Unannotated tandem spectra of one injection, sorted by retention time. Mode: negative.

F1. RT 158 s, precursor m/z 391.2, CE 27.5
mz: [246.1, 249.1, 263.1, 264.1, 265.1, 271.1, 289.1, 290.1, 307.2, 308.1, 309.1, 310.1]
height: [53, 66, 164, 349, 42, 131, 58, 156, 331, 999, 162, 56]

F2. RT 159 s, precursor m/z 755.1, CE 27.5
mz: [711.1, 718.0, 733.1, 733.9, 740.1]
height: [174, 122, 999, 118, 265]

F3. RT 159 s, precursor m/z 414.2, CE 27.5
mz: [189.9, 293.1, 338.2, 341.1, 342.2, 353.1, 354.2, 355.1, 396.2, 397.1, 398.0]
height: [155, 47, 41, 427, 57, 295, 65, 115, 181, 999, 90]

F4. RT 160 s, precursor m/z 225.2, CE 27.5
mz: [81.0, 82.9, 125.0, 143.0, 207.1, 209.1]
height: [150, 999, 87, 241, 537, 74]

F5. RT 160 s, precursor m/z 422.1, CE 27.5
mz: [334.1, 378.0, 405.0]
height: [66, 333, 999]

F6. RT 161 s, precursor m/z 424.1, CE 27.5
mz: [379.0, 405.4, 406.1, 407.1]
height: [117, 58, 250, 999]

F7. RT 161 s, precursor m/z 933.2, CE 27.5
mz: [680.4, 741.1, 742.0, 901.7, 902.7, 903.5, 910.6, 911.5, 914.7, 915.6, 923.5, 924.2]
height: [51, 84, 51, 999, 359, 45, 216, 111, 513, 167, 241, 116]

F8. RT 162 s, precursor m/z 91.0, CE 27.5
mz: [59.0, 70.9, 89.0, 90.9]
height: [71, 80, 40, 999]

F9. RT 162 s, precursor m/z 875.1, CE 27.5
mz: [742.9, 765.2, 774.1, 835.1, 844.2, 845.0, 853.1, 854.0, 857.2, 858.1, 866.0]
height: [41, 203, 71, 60, 999, 146, 237, 48, 625, 198, 292]

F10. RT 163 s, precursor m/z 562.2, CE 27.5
mz: [192.1, 383.2, 400.1, 452.2, 454.2, 470.1, 471.4, 472.2, 518.2, 543.0, 544.2, 545.2]
height: [73, 641, 999, 62, 42, 69, 53, 583, 80, 61, 174, 81]

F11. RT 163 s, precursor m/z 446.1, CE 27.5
mz: [334.2, 364.2, 366.1, 367.2]
height: [72, 128, 999, 181]

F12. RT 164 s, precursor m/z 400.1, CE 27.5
mz: [190.1, 192.0, 207.1, 383.1]
height: [92, 378, 170, 999]

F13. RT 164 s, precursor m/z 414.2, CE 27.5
mz: [338.1, 355.0, 396.1]
height: [346, 999, 53]

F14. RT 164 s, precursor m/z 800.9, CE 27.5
mz: [383.2, 400.1]
height: [114, 999]

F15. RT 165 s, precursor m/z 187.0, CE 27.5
mz: [79.8, 80.9, 106.9, 108.0, 186.9]
height: [200, 183, 372, 16, 999]

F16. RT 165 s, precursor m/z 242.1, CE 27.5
mz: [200.1, 201.2]
height: [999, 71]

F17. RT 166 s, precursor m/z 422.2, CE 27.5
mz: [405.1, 406.1]
height: [999, 142]

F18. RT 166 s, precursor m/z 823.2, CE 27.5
mz: [383.1, 400.2, 405.1, 422.2, 789.2, 806.2]
height: [58, 508, 192, 655, 287, 999]

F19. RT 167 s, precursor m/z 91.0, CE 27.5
mz: [59.0, 70.9, 88.9, 90.9]
height: [37, 110, 38, 999]

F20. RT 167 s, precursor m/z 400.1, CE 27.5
mz: [190.0, 192.1, 207.1, 383.1]
height: [218, 999, 449, 818]

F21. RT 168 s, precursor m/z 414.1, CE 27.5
mz: [338.1, 341.1, 355.0, 356.1, 396.0, 397.1, 398.3]
height: [446, 49, 999, 77, 121, 234, 40]

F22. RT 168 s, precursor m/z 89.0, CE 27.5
mz: [70.9, 89.0]
height: [10, 999]

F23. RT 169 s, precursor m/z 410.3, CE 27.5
mz: [128.0, 219.1, 263.0, 264.2, 281.2, 282.2, 366.2, 392.2, 393.3]
height: [243, 120, 419, 59, 999, 96, 62, 979, 150]

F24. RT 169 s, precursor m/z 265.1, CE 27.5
mz: [152.0, 160.0, 161.0, 172.0, 173.1, 177.9, 179.0, 189.1, 191.1, 193.0, 193.9, 206.0, 221.0, 221.9, 223.0, 224.1, 231.2, 235.1, 237.0, 238.0, 247.1, 250.1, 251.0]
height: [46, 206, 73, 116, 107, 146, 112, 55, 96, 999, 217, 125, 70, 42, 738, 76, 100, 61, 631, 82, 49, 172, 43]

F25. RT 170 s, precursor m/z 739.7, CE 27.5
mz: [646.1, 699.2, 700.1, 707.9, 708.5, 709.5, 710.4, 716.8, 717.6, 721.2, 722.1, 730.0, 731.1]
height: [89, 136, 50, 324, 456, 51, 57, 50, 64, 737, 167, 999, 51]

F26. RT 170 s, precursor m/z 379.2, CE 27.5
mz: [217.0, 218.1]
height: [999, 62]

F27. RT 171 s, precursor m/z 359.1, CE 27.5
mz: [151.1, 190.0, 207.0, 314.1, 342.0]
height: [138, 261, 999, 74, 943]

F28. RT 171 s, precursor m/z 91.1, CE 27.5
mz: [59.0, 71.0, 89.0, 90.9]
height: [65, 57, 40, 999]

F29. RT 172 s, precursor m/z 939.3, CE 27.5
mz: [748.1, 900.3, 908.6, 909.4, 916.5, 917.8, 918.7, 919.9, 921.3, 922.0, 922.6, 930.6]
height: [128, 82, 999, 283, 41, 202, 76, 73, 295, 321, 148, 98]

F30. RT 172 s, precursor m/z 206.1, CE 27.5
mz: [161.9]
height: [999]

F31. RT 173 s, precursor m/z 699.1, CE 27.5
mz: [221.2, 255.1, 280.8, 341.0, 383.1, 442.9, 653.7, 655.1, 667.5, 680.2]
height: [72, 81, 144, 698, 999, 395, 42, 44, 49, 87]

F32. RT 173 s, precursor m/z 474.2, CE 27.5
mz: [225.3, 226.0, 227.1, 456.2]
height: [87, 999, 88, 128]

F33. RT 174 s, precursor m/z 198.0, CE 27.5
mz: [181.1]
height: [999]

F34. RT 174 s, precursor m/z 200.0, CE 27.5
mz: [182.0, 182.9]
height: [316, 999]

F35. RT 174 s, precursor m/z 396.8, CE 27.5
mz: [198.1]
height: [999]

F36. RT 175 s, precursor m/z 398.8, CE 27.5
mz: [198.0, 199.0, 200.1]
height: [999, 812, 141]

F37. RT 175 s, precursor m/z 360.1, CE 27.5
mz: [198.0, 270.0, 312.1, 342.0]
height: [217, 999, 499, 40]

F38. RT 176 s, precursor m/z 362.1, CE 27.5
mz: [198.0, 199.1, 200.1, 269.9, 271.2, 272.0, 301.1, 302.0, 312.1, 313.1, 314.1, 343.0, 344.1]
height: [63, 84, 265, 172, 701, 999, 42, 75, 43, 345, 691, 43, 52]

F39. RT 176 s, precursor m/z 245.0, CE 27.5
mz: [201.2]
height: [999]

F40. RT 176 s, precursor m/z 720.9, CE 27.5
mz: [270.0, 312.1, 360.0]
height: [251, 101, 999]

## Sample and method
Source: Rattus norvegicus
Mass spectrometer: Thermo Q Exactive Orbitrap
Sample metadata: method: negative mode, reversed phase C18-PFP; material: brain tissue; chromatography: Reversed phase; ACE Excel 2 C18-PFP (100 x 2.1mm, 2um)
Dataset: Cocaine administration and withdrawal
